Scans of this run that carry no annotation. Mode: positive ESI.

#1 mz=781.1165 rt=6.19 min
Very strong, >50%: 184.0742 597.4890
Strong, 15-50%: 721.4691 185.0768 721.5022
Medium, 4-15%: 761.5840 759.5610 124.9969

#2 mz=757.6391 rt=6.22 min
Very strong, >50%: 184.0729
Medium, 4-15%: 756.1380 124.9999
Weak, <4%: 185.0771 186.0760 185.0719 422.3041

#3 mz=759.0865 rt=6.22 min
Very strong, >50%: 184.0736
Medium, 4-15%: 125.0004 756.1656 86.0988
Weak, <4%: 496.3403 166.0623 184.8552 502.3282

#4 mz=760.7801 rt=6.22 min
Very strong, >50%: 184.0736 185.0759
Strong, 15-50%: 186.0777
Medium, 4-15%: 758.1647 125.0003
Weak, <4%: 86.0985 497.3412 498.3445 577.5104 166.0623 87.1013

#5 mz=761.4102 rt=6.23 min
Very strong, >50%: 184.0732
Strong, 15-50%: 185.0763 186.0775
Medium, 4-15%: 125.0007
Weak, <4%: 86.0984 759.1824 759.1484 187.0806 577.5074

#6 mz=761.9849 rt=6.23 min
Very strong, >50%: 184.0736
Strong, 15-50%: 185.0765 186.0773
Medium, 4-15%: 124.9998 187.0803
Weak, <4%: 86.0978 759.1599

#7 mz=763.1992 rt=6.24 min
Very strong, >50%: 184.0721
Strong, 15-50%: 185.0763 186.0780
Medium, 4-15%: 761.5880 188.0815 187.0781 623.5147
Weak, <4%: 124.9974 187.0887 760.2111 87.1012

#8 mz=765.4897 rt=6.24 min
Very strong, >50%: 624.5063
Medium, 4-15%: 623.5016

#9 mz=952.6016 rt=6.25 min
Very strong, >50%: 758.5676
Strong, 15-50%: 952.5942
Medium, 4-15%: 184.0735
Weak, <4%: 756.1556

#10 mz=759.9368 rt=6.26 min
Very strong, >50%: 184.0737
Strong, 15-50%: 185.0760
Medium, 4-15%: 125.0005 757.1666
Weak, <4%: 86.0989 497.3423 496.3373 184.8547 166.0626 576.5042

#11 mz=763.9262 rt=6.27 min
Very strong, >50%: 184.0739 623.5052
Strong, 15-50%: 185.0765 186.0770 759.5640
Medium, 4-15%: 125.0004 187.0801 166.0589 761.1744
Weak, <4%: 661.8643 188.0828

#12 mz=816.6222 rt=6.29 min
Very strong, >50%: 758.5679 184.0736
Strong, 15-50%: 808.5829
Medium, 4-15%: 125.0000
Weak, <4%: 757.5021 625.5138 522.3658 166.0585 675.5049 502.3343 496.3389 504.3346 526.3307 505.3521

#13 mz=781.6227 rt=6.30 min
Very strong, >50%: 781.6163 184.0737
Medium, 4-15%: 722.4805 598.4862
Weak, <4%: 597.4951 576.5080 185.0760 146.9808 763.6197 779.1006 183.9810 125.0004 580.5403

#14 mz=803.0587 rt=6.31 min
Very strong, >50%: 803.0516
Strong, 15-50%: 184.0743 504.3394
Medium, 4-15%: 502.3330 479.3550
Weak, <4%: 576.5027 185.0808

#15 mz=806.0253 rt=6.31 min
Very strong, >50%: 785.5795 184.0725
Strong, 15-50%: 747.5601 622.4948 747.4965
Medium, 4-15%: 780.5565

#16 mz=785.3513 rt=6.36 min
Very strong, >50%: 184.0735
Medium, 4-15%: 185.0762 125.0006
Weak, <4%: 782.1035 783.0995 86.0983 502.3340 166.0617 601.5082 522.3539

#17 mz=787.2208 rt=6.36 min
Very strong, >50%: 184.0733
Strong, 15-50%: 185.0768
Medium, 4-15%: 186.0778 785.5761 579.5361 125.0004
Weak, <4%: 784.0535 86.0990

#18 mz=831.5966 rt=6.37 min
Very strong, >50%: 648.5040 772.4971
Strong, 15-50%: 184.0715 647.4991
Medium, 4-15%: 626.5264 146.9814 772.5503

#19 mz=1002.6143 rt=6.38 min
Very strong, >50%: 808.5823
Strong, 15-50%: 1002.6148
Medium, 4-15%: 184.0721
Weak, <4%: 805.9897

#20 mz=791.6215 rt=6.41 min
Very strong, >50%: 184.0734 650.5205
Medium, 4-15%: 185.0762 551.3314
Weak, <4%: 649.5208 550.3270 124.9997 789.0624

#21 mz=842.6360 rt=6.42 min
Very strong, >50%: 784.5845
Strong, 15-50%: 184.0738 842.6287
Weak, <4%: 659.5060 783.4966 782.1182

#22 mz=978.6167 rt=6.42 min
Very strong, >50%: 784.5850
Strong, 15-50%: 978.6137
Medium, 4-15%: 184.0734

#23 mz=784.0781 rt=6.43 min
Very strong, >50%: 184.0740
Medium, 4-15%: 185.0766 125.0005 782.1173
Weak, <4%: 782.0889 496.3465 766.5768 782.0610 782.5703 781.0943 781.1225 86.0977

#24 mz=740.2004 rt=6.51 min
Very strong, >50%: 184.0757
Medium, 4-15%: 734.5895 125.0008 734.5604
Weak, <4%: 496.3362 186.0880 166.0648

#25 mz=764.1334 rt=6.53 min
Very strong, >50%: 579.5340
Strong, 15-50%: 705.4781
Medium, 4-15%: 184.0744 570.5173
Weak, <4%: 327.3206 694.5192

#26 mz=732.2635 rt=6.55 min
Very strong, >50%: 184.0728
Medium, 4-15%: 713.5904 185.0739 124.9994
Weak, <4%: 730.2971 86.0969 713.6182

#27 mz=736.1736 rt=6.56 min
Very strong, >50%: 184.0735
Strong, 15-50%: 185.0752
Medium, 4-15%: 734.5635 124.9989
Weak, <4%: 733.2165 166.0645 186.0757 86.0994

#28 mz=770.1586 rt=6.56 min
Very strong, >50%: 184.0728
Medium, 4-15%: 185.0757 768.5886 125.0000
Weak, <4%: 767.1448 767.1882 86.0972 482.3612

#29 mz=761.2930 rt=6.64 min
Very strong, >50%: 184.0739
Medium, 4-15%: 125.0006
Weak, <4%: 758.1693 86.0986 185.0760 496.3387

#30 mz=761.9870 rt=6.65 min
Very strong, >50%: 184.0737
Strong, 15-50%: 185.0760
Medium, 4-15%: 125.0005 759.1744 86.0987
Weak, <4%: 497.3408 166.0627 184.8548 496.3388 578.5220

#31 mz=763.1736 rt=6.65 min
Very strong, >50%: 184.0733
Strong, 15-50%: 185.0766
Medium, 4-15%: 186.0779 125.0002
Weak, <4%: 760.1725 86.0981

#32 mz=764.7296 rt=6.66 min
Very strong, >50%: 579.5334
Strong, 15-50%: 184.0729 185.0762 186.0778
Weak, <4%: 187.0802 327.2902 762.1600 340.2865 623.5059 253.2538

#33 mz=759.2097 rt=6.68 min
Very strong, >50%: 184.0735
Medium, 4-15%: 185.0767 124.9991 337.2723
Weak, <4%: 166.0608 185.0936 740.6274 60.0844 86.0982

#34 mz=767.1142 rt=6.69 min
Very strong, >50%: 184.0744
Strong, 15-50%: 625.5328 451.3047 625.5125

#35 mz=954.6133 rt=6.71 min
Very strong, >50%: 760.5830
Strong, 15-50%: 184.0730 954.6130
Medium, 4-15%: 834.5982
Weak, <4%: 124.9993 524.3687

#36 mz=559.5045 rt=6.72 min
Very strong, >50%: 559.5032
Strong, 15-50%: 541.4933 279.2691
Medium, 4-15%: 175.1444 93.0689

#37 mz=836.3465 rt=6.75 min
Very strong, >50%: 184.0726
Medium, 4-15%: 185.0766 124.9994 832.9550
Weak, <4%: 833.9362 834.6000 186.0773

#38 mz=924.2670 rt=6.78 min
Very strong, >50%: 355.0696 924.2597 371.0991
Strong, 15-50%: 281.0541 429.0862 889.2324 341.0191 445.1202
Medium, 4-15%: 267.0044
Weak, <4%: 73.0467

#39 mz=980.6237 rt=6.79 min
Very strong, >50%: 786.5989
Strong, 15-50%: 980.6286
Medium, 4-15%: 184.0736
Weak, <4%: 784.1060

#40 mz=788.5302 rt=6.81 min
Very strong, >50%: 184.0742
Strong, 15-50%: 185.0767
Medium, 4-15%: 186.0780
Weak, <4%: 125.0009 786.1033 86.0987

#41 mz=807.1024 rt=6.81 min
Very strong, >50%: 184.0741
Strong, 15-50%: 786.6063 185.0782 186.0770
Medium, 4-15%: 125.0051 503.3434 788.6227 502.3169 605.5466
Weak, <4%: 807.1058 788.5984 504.3360 127.0074 506.3702

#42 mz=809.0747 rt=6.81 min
Very strong, >50%: 749.5087 625.5143 184.0728
Strong, 15-50%: 603.5355
Medium, 4-15%: 146.9811 465.2424
Weak, <4%: 86.0980

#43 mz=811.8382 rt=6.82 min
Very strong, >50%: 184.0742
Strong, 15-50%: 185.0762 809.0324
Medium, 4-15%: 125.0010 184.8564
Weak, <4%: 86.0992 525.3740 184.9687 524.3706 184.7738 166.0634 527.3325 628.5374 507.3647

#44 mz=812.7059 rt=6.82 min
Very strong, >50%: 184.0741
Strong, 15-50%: 185.0768
Medium, 4-15%: 186.0783 810.0251 125.0008
Weak, <4%: 86.0991

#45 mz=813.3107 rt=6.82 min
Very strong, >50%: 184.0741
Strong, 15-50%: 185.0767
Medium, 4-15%: 186.0781 125.0009 810.0142
Weak, <4%: 502.3282 811.0727 528.3325 507.3547

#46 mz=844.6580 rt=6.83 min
Very strong, >50%: 786.6019
Strong, 15-50%: 184.0734
Weak, <4%: 526.3355

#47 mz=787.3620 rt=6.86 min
Very strong, >50%: 184.0741
Medium, 4-15%: 185.0766 125.0005
Weak, <4%: 785.1053 784.1052 86.0987 524.3711

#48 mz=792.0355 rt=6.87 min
Very strong, >50%: 651.5342
Strong, 15-50%: 184.0731
Medium, 4-15%: 606.5522 185.0768 186.0778
Weak, <4%: 187.0814 605.5482 606.5882 603.5452 464.3060 126.0062

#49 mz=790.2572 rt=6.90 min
Very strong, >50%: 184.0727 185.0767
Strong, 15-50%: 186.0770 605.5458
Medium, 4-15%: 788.5980 786.5963 774.6047 787.5929 776.5985 125.0010

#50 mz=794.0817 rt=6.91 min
Very strong, >50%: 652.5362
Strong, 15-50%: 184.0716
Medium, 4-15%: 651.5445 794.0726 734.5501 610.5599 653.5488 760.5728
Weak, <4%: 186.1406 791.0626 185.0740

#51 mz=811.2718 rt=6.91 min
Very strong, >50%: 184.0732
Medium, 4-15%: 185.0765 125.0009
Weak, <4%: 809.0157 808.0397 808.5801 86.0984 809.5872 808.0710

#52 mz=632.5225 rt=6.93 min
Very strong, >50%: 337.2742 632.5187 335.2557 615.4958
Strong, 15-50%: 597.4918 615.5195 261.2252 523.4382
Medium, 4-15%: 335.2804 177.1621 175.1458 137.1327 131.0915 81.0708

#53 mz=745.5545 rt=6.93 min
Very strong, >50%: 184.0740 604.5382
Strong, 15-50%: 185.0770
Medium, 4-15%: 603.5358
Weak, <4%: 125.0013 743.2207 505.3519 743.2631

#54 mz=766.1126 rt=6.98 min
Very strong, >50%: 603.5341 184.0738
Strong, 15-50%: 580.5368
Medium, 4-15%: 707.4952 744.5909 603.5778

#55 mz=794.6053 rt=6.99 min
Very strong, >50%: 794.5979 653.5494
Strong, 15-50%: 184.0740
Weak, <4%: 367.3197 792.0934

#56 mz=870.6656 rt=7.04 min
Very strong, >50%: 812.6160
Strong, 15-50%: 184.0728

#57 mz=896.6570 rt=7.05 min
Very strong, >50%: 896.6478
Strong, 15-50%: 838.6304
Medium, 4-15%: 184.0725
Weak, <4%: 799.5848 837.6173 836.5684 747.5219 812.6074 799.6183 506.3510 858.5923 529.3428 553.3146 893.8045

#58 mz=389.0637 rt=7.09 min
Very strong, >50%: 195.0361
Strong, 15-50%: 116.9685 371.0562
Medium, 4-15%: 134.9789
Weak, <4%: 152.9905 329.0070 310.9966 159.0118

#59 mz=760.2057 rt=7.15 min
Very strong, >50%: 184.0733
Medium, 4-15%: 741.6251 125.0012
Weak, <4%: 757.2544 86.0990 185.0740 757.2108 758.2151

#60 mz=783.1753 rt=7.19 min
Very strong, >50%: 184.0725 385.2685
Strong, 15-50%: 599.5564 723.5655 781.6265 723.5418
Medium, 4-15%: 598.5483

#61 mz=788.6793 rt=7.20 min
Very strong, >50%: 184.0742
Strong, 15-50%: 786.1160
Medium, 4-15%: 125.0008
Weak, <4%: 524.3717 86.0989 185.0760 184.8559 605.5522 504.3452

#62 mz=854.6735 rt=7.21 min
Very strong, >50%: 796.6200
Strong, 15-50%: 854.6656 184.0730
Weak, <4%: 748.5667 824.5929

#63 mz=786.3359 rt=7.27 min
Very strong, >50%: 184.0736
Medium, 4-15%: 125.0005 185.0761
Weak, <4%: 767.6337 783.1370 784.1740 767.6567 579.5349 86.0988 580.5375

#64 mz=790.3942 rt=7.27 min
Very strong, >50%: 184.0737
Strong, 15-50%: 185.0768
Medium, 4-15%: 186.0779 125.0026
Weak, <4%: 788.5977 605.5551 787.1917

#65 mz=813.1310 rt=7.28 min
Very strong, >50%: 184.0743
Strong, 15-50%: 185.0770
Medium, 4-15%: 794.6651 125.0010
Weak, <4%: 810.0997 86.0986

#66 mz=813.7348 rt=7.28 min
Very strong, >50%: 184.0743
Strong, 15-50%: 185.0771
Medium, 4-15%: 186.0785 795.6660 811.0881
Weak, <4%: 125.0009 86.0991

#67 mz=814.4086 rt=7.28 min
Very strong, >50%: 184.0741
Strong, 15-50%: 185.0769
Medium, 4-15%: 186.0772 125.0008
Weak, <4%: 811.1094 795.6609 811.9992 187.0803 650.5974 758.6101 86.0997 166.0641 810.6090 634.6149

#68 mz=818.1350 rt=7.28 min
Very strong, >50%: 818.1392
Strong, 15-50%: 788.6044
Medium, 4-15%: 184.0744 634.6052 611.6045 585.5748 758.6101 603.6036 764.5349 185.0829
Weak, <4%: 788.0864 628.5923

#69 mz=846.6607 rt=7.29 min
Very strong, >50%: 788.6157 184.0739
Weak, <4%: 526.3389 125.0014

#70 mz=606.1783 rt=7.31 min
Very strong, >50%: 279.1151 280.1183 336.1805 335.1762
Strong, 15-50%: 223.0519 272.2095 271.2060 550.2553 215.1431 494.1949 224.0569
Medium, 4-15%: 297.1253 298.1296 343.0862

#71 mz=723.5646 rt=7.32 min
Very strong, >50%: 582.5422 723.5653
Strong, 15-50%: 581.5384 580.5365
Weak, <4%: 705.5812 582.8552 57.0720

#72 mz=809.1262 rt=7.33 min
Very strong, >50%: 184.0738
Strong, 15-50%: 749.5680
Medium, 4-15%: 125.0013 625.5646 785.6317 625.6003 783.6332 767.6597 185.0730
Weak, <4%: 625.5330 584.5974 667.5736 125.0167 785.6583

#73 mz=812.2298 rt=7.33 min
Very strong, >50%: 184.0737
Medium, 4-15%: 125.0008
Weak, <4%: 793.6598 86.0983 809.0840 185.0742 794.6592

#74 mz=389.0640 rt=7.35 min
Very strong, >50%: 195.0368
Strong, 15-50%: 116.9688
Medium, 4-15%: 371.0555 134.9798 389.0684
Weak, <4%: 152.9892 310.9969 329.0064

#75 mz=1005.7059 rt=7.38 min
Very strong, >50%: 811.6661
Strong, 15-50%: 1005.6972 184.0725
Medium, 4-15%: 811.5984
Weak, <4%: 810.5991

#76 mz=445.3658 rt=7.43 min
Very strong, >50%: 341.0230
Strong, 15-50%: 221.1142 427.3575 389.3144 203.1102 307.2948
Medium, 4-15%: 137.0597 139.0749 165.0534 289.2885 193.0887 429.0827 107.0834 83.1006

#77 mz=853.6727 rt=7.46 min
Very strong, >50%: 853.6688
Strong, 15-50%: 794.5992
Medium, 4-15%: 670.6061
Weak, <4%: 184.0725 795.6284 736.5640 831.6876 794.5073 793.5092 795.5894 794.6471

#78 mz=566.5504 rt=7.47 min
Very strong, >50%: 548.5347
Strong, 15-50%: 236.2392 264.2681
Medium, 4-15%: 566.5543 530.5266 254.2388 224.2387 518.5410
Weak, <4%: 254.2583

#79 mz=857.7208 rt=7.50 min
Very strong, >50%: 799.6670
Strong, 15-50%: 857.7099 184.0730
Weak, <4%: 792.5536 797.6487 762.5092 827.6246 798.5247 465.3492

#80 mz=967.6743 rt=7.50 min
Very strong, >50%: 773.6464
Strong, 15-50%: 967.6640
Medium, 4-15%: 184.0740 772.6115 771.1895
Weak, <4%: 907.6371 185.0751

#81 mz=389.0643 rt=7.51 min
Very strong, >50%: 195.0359
Strong, 15-50%: 116.9688 371.0535
Medium, 4-15%: 389.0674 134.9785
Weak, <4%: 152.9887 329.0086 311.0019

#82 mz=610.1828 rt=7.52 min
Very strong, >50%: 610.1826 355.0700
Medium, 4-15%: 221.0840 266.9990 281.0516 400.9857 415.0348
Weak, <4%: 577.1273 147.0655 326.9674 489.0581 371.1032 73.0501 593.1595

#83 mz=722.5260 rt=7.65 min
Very strong, >50%: 722.5217
Strong, 15-50%: 663.4607 59.0648
Medium, 4-15%: 59.0723

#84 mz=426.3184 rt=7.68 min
Very strong, >50%: 426.3182
Strong, 15-50%: 162.9457 417.3157 264.2684
Medium, 4-15%: 404.3231 417.3555
Weak, <4%: 374.3826 222.0177 136.9327 240.0336 118.9214 79.0553 184.0721 264.3015

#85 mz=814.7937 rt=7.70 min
Very strong, >50%: 184.0735
Strong, 15-50%: 185.0762
Medium, 4-15%: 796.6747 812.0952 125.0005
Weak, <4%: 86.0985

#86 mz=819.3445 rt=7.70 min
Very strong, >50%: 184.0735
Strong, 15-50%: 185.0775 814.6802
Medium, 4-15%: 125.0010 814.7064
Weak, <4%: 166.0647 796.6631 86.1017 183.9720

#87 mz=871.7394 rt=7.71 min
Very strong, >50%: 813.6802
Strong, 15-50%: 184.0739
Medium, 4-15%: 871.7286 812.5599
Weak, <4%: 688.5760

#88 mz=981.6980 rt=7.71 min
Very strong, >50%: 787.6686
Strong, 15-50%: 981.6939
Medium, 4-15%: 184.0731
Weak, <4%: 787.5875 769.6666 785.1698

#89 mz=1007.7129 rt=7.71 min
Very strong, >50%: 813.6805
Strong, 15-50%: 1007.7098
Medium, 4-15%: 184.0731
Weak, <4%: 813.5598 795.6743

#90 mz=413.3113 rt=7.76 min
Very strong, >50%: 293.0048 232.9832 413.3086
Medium, 4-15%: 250.9923 311.0127 162.9478 404.3082 319.1954 218.0211 146.8741
Weak, <4%: 353.0821 353.0351 236.2407 232.2488

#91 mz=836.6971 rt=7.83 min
Very strong, >50%: 777.5952 653.6034
Medium, 4-15%: 652.5989 776.5937 834.0197
Weak, <4%: 184.0739

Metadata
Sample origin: Homo sapiens
Run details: material: plasma; method: QTOF positive mode
Title: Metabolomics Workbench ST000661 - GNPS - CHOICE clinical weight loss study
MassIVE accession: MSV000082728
